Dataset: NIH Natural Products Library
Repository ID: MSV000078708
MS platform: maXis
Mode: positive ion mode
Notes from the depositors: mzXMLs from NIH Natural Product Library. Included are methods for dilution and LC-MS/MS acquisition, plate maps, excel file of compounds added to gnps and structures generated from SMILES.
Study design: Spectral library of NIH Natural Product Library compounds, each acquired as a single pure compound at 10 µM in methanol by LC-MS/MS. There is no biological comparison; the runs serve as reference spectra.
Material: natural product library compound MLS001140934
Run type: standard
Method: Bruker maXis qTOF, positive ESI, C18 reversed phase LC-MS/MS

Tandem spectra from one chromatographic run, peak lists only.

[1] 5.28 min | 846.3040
179.103 42
195.039 45
243.826 45
352.096 46
365.062 343
366.073 87
380.090 284
381.090 91
395.110 999
396.115 450
414.121 46
474.178 47
553.150 42
807.991 46

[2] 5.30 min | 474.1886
99.882 172
132.082 530
160.075 169
170.052 192
191.065 179
207.037 172
232.080 175
256.856 182
257.018 213
259.059 560
273.115 300
287.132 165
297.013 203
302.128 175
315.101 267
315.131 257
317.043 226
333.020 169
335.046 189
347.084 186
349.096 189
352.317 162
371.088 186
374.114 189
378.130 203
418.130 182
434.204 250
474.190 999

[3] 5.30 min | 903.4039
120.080 237
132.080 118
161.083 50
219.064 64
231.065 155
247.060 55
259.061 999
260.063 135
274.120 89
275.126 71
287.128 187
288.131 48
315.124 545
316.126 114
317.132 48
378.134 393
379.139 94
434.197 870
435.199 341
436.202 65
452.207 314
453.205 111

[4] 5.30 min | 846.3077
140.939 92
173.839 90
202.191 78
225.125 132
246.931 137
290.220 101
290.355 87
318.852 82
335.228 90
335.307 167
352.104 118
357.152 97
365.064 313
366.060 160
380.089 245
381.103 85
383.091 78
393.302 280
394.270 97
394.308 130
395.108 999
396.115 335
396.239 82
397.128 82
398.113 78
475.177 104
509.178 90
702.495 101

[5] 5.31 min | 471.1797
132.079 605
231.067 605
232.071 471
254.085 422
259.062 999
261.087 394
269.009 443
271.066 492
275.145 549
278.078 457
287.132 464
297.010 753
315.126 830
317.034 753
333.028 422
333.097 549
335.047 992
346.062 401
366.130 598
369.095 464
371.079 514
379.137 415
389.093 500
390.094 408
408.099 436
418.120 528
434.202 450
452.099 774

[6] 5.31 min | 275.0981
100.094 505
104.054 505
114.990 662
115.063 536
116.973 515
117.076 515
118.062 505
124.002 505
130.077 579
134.013 526
135.008 610
136.053 494
142.007 484
143.012 473
153.018 620
162.023 999
171.027 484
177.042 610
181.074 641
190.064 494
195.027 484
199.059 515
217.058 463
218.074 589
229.989 515
240.024 473
247.999 547
272.106 547

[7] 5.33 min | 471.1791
103.058 358
120.083 425
132.081 391
161.081 310
219.072 310
231.060 594
232.071 317
233.035 317
234.896 310
250.131 324
259.059 999
285.098 405
299.025 520
304.013 540
305.072 331
317.026 506
321.048 317
335.038 486
346.086 310
353.073 446
384.110 331
397.110 310
410.115 317
415.132 351
418.131 567
434.083 547
434.197 398
434.282 412

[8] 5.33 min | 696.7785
121.004 234
121.083 245
231.059 286
246.987 234
249.147 229
259.068 583
260.070 380
279.240 255
287.131 239
307.102 286
316.116 307
323.940 234
329.072 219
371.073 219
384.096 270
389.081 401
425.119 239
434.093 421
439.198 328
443.157 265
452.152 265
452.660 229
474.188 999
476.163 224
492.156 239
508.165 302
541.073 229
647.152 224

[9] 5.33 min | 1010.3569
107.967 173
213.152 128
287.124 147
434.199 117
434.950 114
435.847 147
440.133 103
445.284 114
456.084 103
474.185 999
475.194 306
476.196 167
476.237 95
496.200 97
530.138 100
538.164 122
556.120 100
559.170 381
559.213 97
560.165 214
561.178 175
562.167 114
565.121 97
626.121 100
628.134 128
697.780 122
725.001 100
786.081 111

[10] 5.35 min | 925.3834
107.970 108
155.984 103
163.035 115
232.134 118
275.079 110
319.934 103
321.916 151
362.877 105
381.876 113
411.200 115
433.972 108
456.165 115
472.159 108
474.192 618
474.341 158
475.196 281
477.107 103
501.973 113
565.960 171
647.072 103
677.981 115
696.299 103
714.616 125
791.051 108
806.639 163
922.013 999
922.435 120
923.011 346

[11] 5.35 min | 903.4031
107.966 199
120.078 240
231.071 199
247.068 173
251.903 184
259.063 820
287.132 184
294.886 173
301.029 189
315.119 352
317.117 209
366.123 189
370.891 214
378.138 296
434.200 209
435.201 178
437.191 265
453.169 999
454.171 556
455.184 209
488.323 194
548.432 240
562.089 178
568.107 194
639.308 214
662.944 204
735.210 209
760.881 229

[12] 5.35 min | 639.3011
109.052 299
140.960 359
171.162 359
185.014 197
189.796 221
226.756 185
250.081 197
253.089 251
288.160 197
288.918 209
301.109 197
302.175 449
303.174 221
315.075 245
329.127 185
363.040 287
375.320 233
414.885 233
421.271 227
422.407 203
432.820 287
437.196 616
438.201 365
440.192 239
442.103 191
533.705 233
587.159 191
639.300 999

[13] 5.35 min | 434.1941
107.080 380
117.067 333
119.087 409
119.103 561
121.096 495
121.886 533
135.077 409
136.081 333
162.094 428
165.067 352
169.109 552
190.062 371
193.150 342
239.164 361
243.102 361
255.047 342
265.083 342
281.904 476
299.904 466
303.123 999
304.131 380
330.131 409
351.156 333
378.128 371
379.189 361
381.021 428
393.132 390
401.834 447

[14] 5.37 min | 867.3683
331.939 43
453.168 999
454.171 230
455.167 118

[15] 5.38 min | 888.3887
293.115 48
432.220 187
437.193 999
438.199 232
439.195 77
477.124 44

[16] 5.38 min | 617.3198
138.092 254
138.134 360
140.107 248
158.120 261
167.128 354
182.080 254
193.128 267
211.969 254
219.788 329
220.184 267
265.084 304
267.100 999
268.110 509
279.041 261
293.117 459
338.140 602
338.168 273
398.760 341
432.214 577
433.212 484
437.195 261
508.168 285
522.200 285
550.158 254
551.677 273
552.161 292
552.190 254
572.156 254

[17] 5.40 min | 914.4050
437.194 999
438.197 335
439.197 63
500.203 187
501.209 61

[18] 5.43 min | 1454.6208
110.943 140
194.078 133
194.111 175
391.466 147
432.222 140
434.217 161
441.133 182
447.207 143
453.194 133
473.225 140
497.111 182
497.187 189
500.206 999
501.204 342
522.191 856
523.193 265
527.329 150
693.028 133
735.800 164
757.187 178
777.187 154
1022.383 140
1152.761 133
1171.922 150
1255.562 133
1312.269 140
1327.547 129
1343.163 147

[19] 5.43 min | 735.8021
108.049 588
120.080 602
205.079 534
206.099 616
224.109 506
267.110 999
277.316 547
293.118 753
304.049 547
319.877 643
376.092 561
391.446 657
433.195 520
433.249 506
500.189 807
508.182 684
511.157 520
516.170 876
516.670 616
518.174 561
522.191 588
534.166 520
547.361 547
552.200 602
569.680 643
584.156 684
604.808 671
647.205 561

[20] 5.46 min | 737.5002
224.929 47
226.945 40
247.128 39
287.058 50
288.151 60
291.102 40
307.173 42
308.161 42
337.861 37
429.807 40
454.175 33
462.886 44
477.112 36
507.011 48
512.142 34
522.154 33
532.143 38
546.365 44
599.508 34
638.273 35
668.342 33
672.908 47
686.738 33
697.483 33
712.905 45
731.540 38
734.434 42
737.503 999

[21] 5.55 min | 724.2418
113.936 76
126.968 120
129.077 91
130.065 86
143.083 82
154.064 74
169.985 65
170.097 999
171.099 245
195.055 74
210.104 82
210.906 68
221.088 84
225.103 63
309.133 70
325.188 82
353.416 82
361.103 226
362.113 76
362.256 91
364.145 440
365.158 211
375.096 82
379.115 230
380.124 74
437.214 93
440.038 68
485.157 78

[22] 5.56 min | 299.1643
121.099 379
122.837 453
128.062 481
153.122 379
161.097 407
164.793 490
166.076 490
179.073 453
187.113 416
189.061 435
194.067 564
198.070 398
203.061 389
211.080 416
211.117 426
213.053 379
214.923 435
227.077 833
228.078 462
237.082 426
240.078 999
241.081 416
242.107 426
243.097 481
253.853 389
255.099 426
266.748 416
267.995 453

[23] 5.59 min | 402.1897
108.090 440
133.056 344
170.099 431
183.108 424
183.830 352
184.078 384
185.087 431
198.048 416
212.145 416
213.112 440
214.923 368
216.106 431
230.080 999
230.101 448
233.142 400
242.091 360
243.083 440
245.098 687
246.765 376
258.150 559
283.167 352
300.161 576
301.174 408
316.146 751
329.156 360
342.167 647
343.201 352
345.191 376

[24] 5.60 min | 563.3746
156.948 421
170.011 280
234.043 263
250.163 245
251.181 430
267.155 315
270.798 149
274.987 464
284.947 272
285.213 315
337.116 403
338.110 307
345.114 359
395.757 482
411.362 88
417.167 263
420.128 140
421.267 184
428.800 263
434.764 237
479.192 280
490.001 386
515.255 228
519.342 272
523.014 237
561.368 140
561.406 254
563.380 999

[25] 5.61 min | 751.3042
100.987 129
119.083 161
210.912 136
238.042 108
245.120 140
275.049 140
281.998 189
288.885 161
298.177 143
336.249 140
337.104 776
337.155 147
338.104 161
339.117 126
341.047 108
411.096 126
432.791 136
437.099 140
437.196 999
438.189 210
439.187 112
439.228 140
445.033 126
451.112 126
464.926 150
470.064 164
636.815 182
669.283 133

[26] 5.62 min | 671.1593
97.071 282
107.045 241
108.043 999
125.060 351
126.054 331
163.038 717
165.029 420
187.170 255
196.071 276
199.188 331
226.912 262
253.147 276
325.242 324
326.903 234
364.844 276
373.987 248
374.052 351
374.195 248
377.710 262
386.335 282
397.045 276
425.259 248
437.197 572
438.197 462
445.995 331
483.979 241
580.753 262
669.412 289

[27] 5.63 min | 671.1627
97.066 209
107.060 114
108.044 244
125.064 159
126.057 98
163.040 999
164.046 127
250.110 101
254.152 165
264.935 133
288.909 124
296.924 101
336.129 101
337.112 130
346.021 149
349.048 105
351.802 120
382.277 162
383.083 114
395.215 101
437.197 117
438.201 235
441.321 152
503.866 117
573.248 101
581.363 143
598.110 101
669.382 120

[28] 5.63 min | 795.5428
226.942 121
313.156 114
331.902 104
336.903 153
348.179 127
351.660 173
352.855 104
355.860 134
382.079 140
389.263 212
423.177 111
436.227 140
437.190 206
438.182 121
439.826 163
462.650 137
489.856 134
492.114 111
512.976 124
534.345 114
577.339 124
579.330 98
587.956 131
601.225 144
636.304 108
685.164 108
736.145 101
795.543 999

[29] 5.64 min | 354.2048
116.038 221
131.067 185
144.080 252
146.094 221
155.059 237
156.079 206
160.075 196
162.086 283
164.069 263
172.080 206
174.090 237
184.079 258
189.023 242
189.078 211
191.087 211
202.082 458
203.099 293
216.063 216
218.913 206
224.114 201
230.078 211
231.086 206
242.113 221
248.149 190
252.112 263
256.107 263
284.168 206
354.204 999

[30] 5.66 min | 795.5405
214.967 90
288.151 107
298.909 88
355.087 71
381.165 81
408.159 90
409.326 83
424.230 83
433.064 122
438.203 88
453.263 93
501.309 83
521.109 83
530.148 73
560.740 95
624.346 78
629.009 83
666.295 81
674.267 85
681.402 88
688.058 95
714.330 85
720.535 83
726.263 76
728.099 83
737.436 103
792.766 83
795.547 999

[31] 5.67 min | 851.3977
109.916 210
229.006 210
318.163 205
323.158 184
325.120 216
325.167 200
330.736 200
348.156 231
355.162 184
399.222 242
427.129 168
435.180 284
437.192 999
438.198 405
439.195 184
440.193 247
447.240 168
451.041 168
453.182 189
485.035 210
496.202 200
502.138 174
519.157 242
623.326 168
628.320 174
737.463 179
788.183 189
849.036 184

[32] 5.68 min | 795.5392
109.064 81
199.149 53
219.275 50
241.015 55
313.159 45
323.171 69
343.090 53
435.166 45
437.203 57
474.229 74
483.059 67
506.361 53
539.167 69
574.229 55
597.282 53
616.715 50
616.962 58
617.046 48
623.087 53
627.696 84
640.270 67
668.078 58
740.297 51
742.811 55
777.618 50
785.720 50
789.356 50
795.543 999

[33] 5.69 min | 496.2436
97.010 527
133.102 509
135.077 263
143.002 263
143.088 481
160.109 999
188.105 799
204.103 318
230.859 218
233.027 445
234.155 490
254.986 200
255.082 209
266.176 164
268.089 327
272.185 318
298.139 427
311.777 272
317.166 245
330.261 218
341.227 218
374.129 472
393.436 481
393.942 182
408.851 263
455.282 245
491.596 418
494.327 254

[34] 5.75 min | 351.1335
121.022 459
143.024 540
148.051 438
149.066 520
157.102 449
171.077 449
174.060 581
181.099 479
182.067 469
191.079 469
209.098 449
213.088 775
213.127 703
214.110 500
224.127 449
226.102 683
227.104 744
241.113 449
241.136 530
248.059 673
249.019 479
261.068 520
270.168 520
289.068 520
290.112 469
291.121 999
294.115 459
305.130 550

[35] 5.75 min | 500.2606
95.085 168
124.960 161
132.062 161
161.095 195
175.038 145
181.077 214
196.080 149
203.890 180
216.068 999
228.059 188
234.104 161
235.025 149
254.116 172
262.072 172
270.105 145
272.097 165
277.210 149
280.954 153
295.920 149
296.081 188
298.147 149
307.826 149
313.788 176
330.125 180
340.185 226
408.247 444
409.045 157
437.190 165

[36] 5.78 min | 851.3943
132.985 72
158.027 106
226.945 70
260.101 96
289.738 86
301.030 88
337.115 76
351.018 116
353.083 68
358.267 74
392.328 74
418.046 72
418.111 80
419.170 76
421.341 90
426.122 76
435.192 68
435.757 80
437.100 102
437.197 999
438.195 364
439.197 72
446.088 70
465.193 70
488.082 78
638.972 74
808.009 104
848.834 96

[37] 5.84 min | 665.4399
99.882 293
137.100 379
220.932 336
236.923 534
239.032 319
244.909 431
285.176 284
303.112 276
350.824 301
355.924 362
366.920 267
369.126 310
373.126 353
393.476 353
402.189 327
403.209 258
437.196 258
453.789 319
471.114 448
488.218 336
559.055 267
564.906 396
574.273 327
577.133 258
580.178 413
637.122 319
663.458 396
665.438 999

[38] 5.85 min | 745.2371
95.044 150
108.042 423
115.041 112
126.057 128
126.079 112
129.094 131
130.093 139
133.034 139
154.044 120
158.969 128
171.090 109
189.093 999
190.096 415
206.124 120
240.009 120
250.160 109
281.958 112
351.093 136
366.962 123
371.164 147
394.243 126
424.169 109
476.799 112
481.801 128
578.138 120
618.051 142
646.815 120
741.149 115

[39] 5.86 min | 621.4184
133.983 191
163.005 259
168.106 210
177.169 228
215.098 271
220.072 240
223.861 247
286.104 284
296.088 234
316.873 166
348.235 191
371.141 204
388.321 210
399.138 210
427.162 339
433.214 302
437.196 234
438.066 166
448.795 234
461.068 166
478.918 92
500.205 234
521.200 166
525.608 240
558.105 339
570.882 284
602.133 204
621.417 999

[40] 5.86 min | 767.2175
108.042 527
135.006 240
175.038 219
228.099 705
229.099 253
245.139 274
246.109 322
280.982 390
281.942 294
281.988 233
282.988 267
285.993 233
304.115 999
322.871 267
343.124 322
363.163 240
414.878 322
437.791 301
472.151 370
479.201 280
491.205 274
562.113 240
629.339 322
638.193 260
664.191 246
672.274 342
715.192 233
763.756 370

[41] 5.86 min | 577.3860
107.966 180
155.923 119
164.031 106
206.133 154
265.992 163
292.908 141
309.186 163
313.040 123
313.100 101
313.181 110
337.035 110
340.875 92
347.911 189
376.270 269
384.948 167
407.199 176
422.792 163
448.205 158
450.931 158
460.355 145
467.122 189
475.830 132
477.251 132
495.099 141
508.757 114
519.334 136
552.832 224
577.390 999

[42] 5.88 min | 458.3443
103.055 325
116.066 387
132.066 333
158.111 387
172.133 271
173.095 318
174.062 271
185.095 387
199.090 263
207.022 341
209.055 503
211.144 387
216.121 302
219.072 349
219.104 310
230.136 333
237.033 318
256.148 325
286.204 999
303.143 287
316.133 318
321.153 349
342.268 852
343.262 349
359.206 349
375.208 287
376.130 279
456.778 387

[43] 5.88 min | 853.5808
165.008 157
219.057 138
226.948 165
232.921 161
232.951 145
286.950 130
343.123 168
343.965 195
378.930 149
390.084 138
391.308 161
488.878 180
500.089 142
542.065 122
545.149 168
574.778 138
595.217 168
678.989 149
681.984 134
685.039 176
708.395 122
733.695 165
737.268 138
754.532 149
807.997 153
850.527 168
851.538 153
853.587 999

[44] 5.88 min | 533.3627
128.951 696
139.010 696
167.998 981
212.038 999
243.941 446
258.031 393
264.031 714
274.027 660
288.172 625
314.877 856
331.109 464
332.055 767
332.911 393
344.804 571
345.839 821
353.005 571
375.170 125
399.799 535
425.908 642
459.108 500
496.259 446
519.293 625
530.244 607

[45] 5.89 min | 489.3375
132.965 115
135.006 112
188.135 128
205.125 106
215.075 77
222.149 102
250.865 138
251.206 131
254.082 106
261.183 144
263.198 125
278.271 147
290.956 122
319.226 144
335.090 115
357.153 125
366.157 141
375.224 74
379.818 67
385.166 102
402.165 115
403.128 99
407.195 135
415.174 125
430.855 90
447.216 102
485.908 83
489.337 999

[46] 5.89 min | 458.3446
102.054 322
116.075 346
141.074 306
148.903 411
166.875 443
183.857 411
189.966 395
197.098 322
197.129 314
213.923 314
219.066 290
221.082 306
249.072 290
259.119 290
271.175 290
283.126 330
285.051 411
286.197 999
288.134 346
301.261 322
305.991 362
339.187 330
342.263 693
346.035 322
355.124 314
384.163 338
399.798 459
412.202 290

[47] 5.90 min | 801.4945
141.045 83
202.996 104
281.083 95
283.169 98
287.139 161
300.167 125
353.136 92
365.111 152
372.899 86
375.201 95
378.183 98
407.175 107
424.898 104
456.838 98
476.064 116
476.112 143
503.249 113
537.382 107
541.583 89
549.719 104
567.282 134
641.732 137
674.597 134
680.893 83
719.352 95
724.724 116
797.565 83
801.500 999

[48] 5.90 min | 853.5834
104.967 123
292.795 141
333.936 149
364.844 130
384.795 104
398.880 175
405.233 167
411.851 156
413.144 134
443.095 115
445.126 126
456.153 134
458.132 123
466.382 126
476.903 145
495.001 149
509.205 104
547.091 100
549.761 97
579.133 149
658.790 115
663.755 104
688.962 108
696.022 97
712.411 145
799.854 111
807.986 100
853.590 999

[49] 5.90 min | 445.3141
128.895 424
151.974 224
156.946 416
158.972 256
173.000 160
188.061 408
190.927 216
236.932 336
244.955 216
251.070 272
252.985 248
255.101 184
283.126 176
295.697 216
299.088 304
336.728 144
366.146 256
371.163 280
384.955 256
399.146 200
407.046 112
410.870 248
425.116 176
432.294 112
437.204 280
438.186 368
445.316 999

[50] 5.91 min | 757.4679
132.980 59
200.106 56
228.128 65
231.007 53
233.066 60
234.932 52
240.863 62
287.149 63
297.119 94
315.177 119
331.177 53
338.959 53
342.202 56
348.862 59
369.172 74
387.925 68
436.134 75
465.239 57
551.232 57
553.201 77
573.204 82
580.609 53
580.767 82
611.014 63
631.072 53
644.679 56
679.958 63
757.472 999

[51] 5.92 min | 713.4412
108.043 414
116.068 72
120.008 68
125.060 97
127.051 76
133.031 92
141.064 68
172.080 70
185.079 103
187.073 216
188.076 108
203.072 149
205.086 202
232.086 72
243.120 70
271.155 124
287.153 68
357.150 79
391.189 70
406.897 72
455.503 88
571.214 81
571.728 72
588.467 97
601.336 74
634.256 103
692.240 77
713.445 999
